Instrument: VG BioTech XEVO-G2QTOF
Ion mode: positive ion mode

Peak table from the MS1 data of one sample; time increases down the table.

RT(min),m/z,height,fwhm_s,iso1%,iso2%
3.05,203.132,5.0e2,1,-,-
3.06,381.136,3.9e2,1,-,-
3.06,407.071,2.8e2,1,-,-
3.06,422.015,3.5e2,1,-,-
3.06,279.138,2.8e2,1,-,-
3.07,498.175,4.9e2,2,-,-
3.07,352.085,2.8e2,3,-,-
3.07,422.026,6.0e2,3,34,-
3.07,259.123,3.7e2,2,-,-
3.07,277.169,3.3e2,1,-,-
3.07,239.051,4.2e2,2,-,-
3.07,817.180,4.1e2,3,-,-
3.07,502.995,3.3e2,2,27,-
3.07,407.064,4.1e2,2,-,-
3.07,189.047,3.2e2,2,-,-
3.07,249.087,3.1e2,3,-,-
3.07,235.075,3.1e2,2,-,-
3.10,310.152,3.0e2,2,-,-
3.10,158.005,3.1e2,3,-,-
3.11,449.101,4.4e2,1,-,-
3.11,502.989,3.2e2,1,-,-
3.11,422.019,3.9e2,1,-,-
3.11,111.022,4.0e2,1,-,-
3.12,611.155,5.7e2,2,-,-
3.14,111.020,5.4e2,1,-,-
3.14,158.003,4.3e2,3,-,-
3.15,141.958,4.2e2,1,-,-
3.15,182.985,3.7e2,1,-,-
3.15,903.280,2.8e2,3,-,-
3.16,757.226,4.2e2,1,-,-
3.16,339.115,3.3e2,1,-,-
3.17,186.957,6.3e2,5,-,-
3.17,112.016,4.0e2,1,-,-
3.17,208.067,2.8e2,1,-,-
3.18,171.149,2.8e2,1,-,-
3.18,369.116,3.3e2,1,-,-
3.18,186.954,6.1e2,1,-,-
3.19,182.985,3.9e2,1,-,-
3.19,186.961,3.8e2,1,-,-
3.21,112.016,2.8e2,1,-,-
